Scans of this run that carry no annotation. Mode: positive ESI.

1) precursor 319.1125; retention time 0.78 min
m/z	relative abundance
319.1113	1000
271.1202	257
261.0688	102

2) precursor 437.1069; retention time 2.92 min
m/z	relative abundance
335.0489	1000
371.0692	958
279.0910	929
353.0596	683
317.0376	493
156.0112	474
204.0436	422
124.0863	293
298.0652	225
186.0329	211
280.0903	163
108.0434	144
372.0706	128
337.0497	99
336.0535	92
354.0610	89
281.0894	67
355.0502	60
374.1416	60
318.0435	58
392.1483	54
307.0666	49

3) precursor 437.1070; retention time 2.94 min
m/z	relative abundance
279.0919	1000
335.0482	869
371.0679	868
353.0597	555
186.0326	412
204.0447	369
317.0382	366
124.0865	357
156.0112	311
372.0714	182
298.0659	176
280.0945	145
108.0454	141
336.0522	138
354.0612	132
213.1118	84
318.0392	82
157.0151	75
299.0622	66
122.0700	57
373.0751	54
355.0623	50

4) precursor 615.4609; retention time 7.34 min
m/z	relative abundance
319.2249	1000
341.3048	232
320.2315	174
315.1869	42
342.3190	40

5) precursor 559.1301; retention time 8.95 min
m/z	relative abundance
559.1326	1000
357.0698	113
223.0630	102
356.0715	68
225.0684	62
299.0707	54
225.0451	53
355.0643	48
226.0528	48
373.1011	44
283.0520	42
282.0494	41
268.9971	39
287.0123	37
286.0126	36
301.0557	36

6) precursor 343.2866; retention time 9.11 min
m/z	relative abundance
184.0728	1000
264.2685	586
124.9979	140
265.2715	93
86.0964	85
166.0638	68
98.9850	63
185.0780	51

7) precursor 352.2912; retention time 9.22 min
m/z	relative abundance
184.0732	1000
264.2689	635
124.9994	155
265.2712	128
185.0746	58
86.0969	40
256.2645	33
82.0657	30

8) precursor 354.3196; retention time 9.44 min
m/z	relative abundance
184.0736	1000
264.2689	658
124.9995	196
265.2713	121
185.0752	74
86.0966	47
256.2617	36
186.0796	25
166.0563	22

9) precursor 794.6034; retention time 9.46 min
m/z	relative abundance
184.0733	1000
735.5286	189
794.6044	172
651.5355	169
185.0764	136
186.0782	96
736.5317	93
652.5392	91
146.9812	68
589.5534	42
606.5560	39
791.6255	37
385.2713	34
86.0971	33
653.5419	27
737.5327	25
792.5853	25
125.0007	22
365.3036	20

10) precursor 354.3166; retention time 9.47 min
m/z	relative abundance
184.0735	1000
264.2695	667
124.9995	171
265.2728	163
86.0974	54
82.0663	40
185.0804	40
99.0622	36
166.0624	27
256.2644	23

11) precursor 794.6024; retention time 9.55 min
m/z	relative abundance
184.0729	1000
735.5311	255
794.6041	235
185.0766	159
146.9817	124
736.5329	106
186.0774	77
651.5332	71
589.5573	64
652.5408	40
611.5394	39
590.5566	37
791.6193	28
737.5392	27
86.0959	27
733.5164	26
792.5837	22
124.9985	21

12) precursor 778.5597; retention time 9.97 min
m/z	relative abundance
184.0735	1000
387.2900	750
388.2932	205
390.2783	117
635.5412	66
185.0759	59
389.3002	41
95.0861	37
305.2826	32
636.5477	32
292.3033	32
391.2782	25
356.2966	24
595.4703	23
124.9994	22
119.0855	22
464.3139	21
146.9814	20

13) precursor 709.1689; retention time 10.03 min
m/z	relative abundance
184.0733	1000
707.1698	763
709.1681	442
185.0751	266
186.0798	45
564.4960	44
357.0652	43
381.3768	38
125.0016	37
335.2630	36
571.4670	34

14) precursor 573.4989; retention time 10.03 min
m/z	relative abundance
573.4966	1000
184.0716	71
571.4638	59

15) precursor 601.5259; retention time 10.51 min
m/z	relative abundance
601.5291	1000
557.4999	69
558.5065	50

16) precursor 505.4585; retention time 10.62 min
m/z	relative abundance
505.4586	1000
502.4331	647
503.4420	473

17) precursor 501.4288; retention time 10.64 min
m/z	relative abundance
501.4284	1000
501.3169	10

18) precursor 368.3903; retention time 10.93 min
m/z	relative abundance
368.3896	1000
368.4248	714

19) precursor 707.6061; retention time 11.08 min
m/z	relative abundance
707.6064	1000
184.0735	356
705.5873	31
185.0759	18

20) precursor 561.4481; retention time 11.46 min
m/z	relative abundance
262.2535	1000
559.5173	457
561.4474	417
264.2693	301
280.2657	145
250.2528	132
282.2796	114
263.2592	68
252.2638	68
546.5242	57
559.4319	50
281.2655	49
559.3901	43

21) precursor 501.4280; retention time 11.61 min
m/z	relative abundance
501.4268	1000
499.3399	57
313.2729	54

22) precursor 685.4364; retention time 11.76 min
m/z	relative abundance
685.4357	1000

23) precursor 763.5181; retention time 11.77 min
m/z	relative abundance
101.0712	1000
184.0739	195
627.5375	141
102.0739	53
341.3041	44
59.0631	43

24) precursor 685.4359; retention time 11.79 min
m/z	relative abundance
685.4363	1000

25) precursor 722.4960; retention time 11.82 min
m/z	relative abundance
685.4357	1000
686.4393	241
607.3929	103
551.3286	97
495.2641	87
663.4532	54
608.3963	39
552.3342	33
496.2683	32
664.4570	32
439.2029	25

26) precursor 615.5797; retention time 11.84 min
m/z	relative abundance
615.5805	1000
613.5516	35

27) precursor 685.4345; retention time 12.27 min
m/z	relative abundance
685.4354	1000
685.5722	37
685.3472	31

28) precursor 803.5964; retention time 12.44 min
m/z	relative abundance
803.5933	1000
639.5471	903
184.0738	665
187.0350	485
640.5520	441
146.9821	340
745.4806	307
621.4918	297
641.5544	167
622.4951	150
746.4877	112
188.0431	78
599.5069	50
86.0975	47

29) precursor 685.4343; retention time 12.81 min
m/z	relative abundance
685.4319	1000
617.5139	314
618.5131	139

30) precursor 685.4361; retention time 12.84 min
m/z	relative abundance
685.4380	1000
617.5105	173
618.5185	54

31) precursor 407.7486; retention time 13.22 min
m/z	relative abundance
184.0736	1000
163.0154	904
335.1679	648
124.9998	639
334.1693	556
189.0061	548
86.0967	521
199.0013	329
333.1500	290
143.0010	264
185.0099	255
181.0241	240
174.9879	235
140.9845	229
199.0267	209
170.9952	199
154.9635	173
184.9866	160
176.9887	156
169.0070	152
337.1662	151
153.0197	148

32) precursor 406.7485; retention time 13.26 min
m/z	relative abundance
335.1661	1000
163.0144	521
333.1514	345
86.0971	327
124.9987	316
184.0734	246
336.1660	203
331.1399	167
353.1805	158
351.1630	158
334.1624	157
318.7908	107
181.0287	97
337.1813	94
307.1359	80
178.9753	77
329.1782	77
255.0637	75
327.1579	72
151.0165	71
192.9985	70
199.0023	70

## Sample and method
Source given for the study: food metagenome
Instrument: maXis
Study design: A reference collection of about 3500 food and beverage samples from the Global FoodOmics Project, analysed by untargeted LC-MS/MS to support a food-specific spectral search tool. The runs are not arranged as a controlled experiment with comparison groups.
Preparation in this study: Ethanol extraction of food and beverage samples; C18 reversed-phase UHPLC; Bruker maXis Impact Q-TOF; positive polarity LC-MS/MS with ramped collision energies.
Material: food and beverage
Extract: ethanol
Method: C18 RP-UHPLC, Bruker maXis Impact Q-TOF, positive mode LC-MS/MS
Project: Global Foodomics dataset 3500
MassIVE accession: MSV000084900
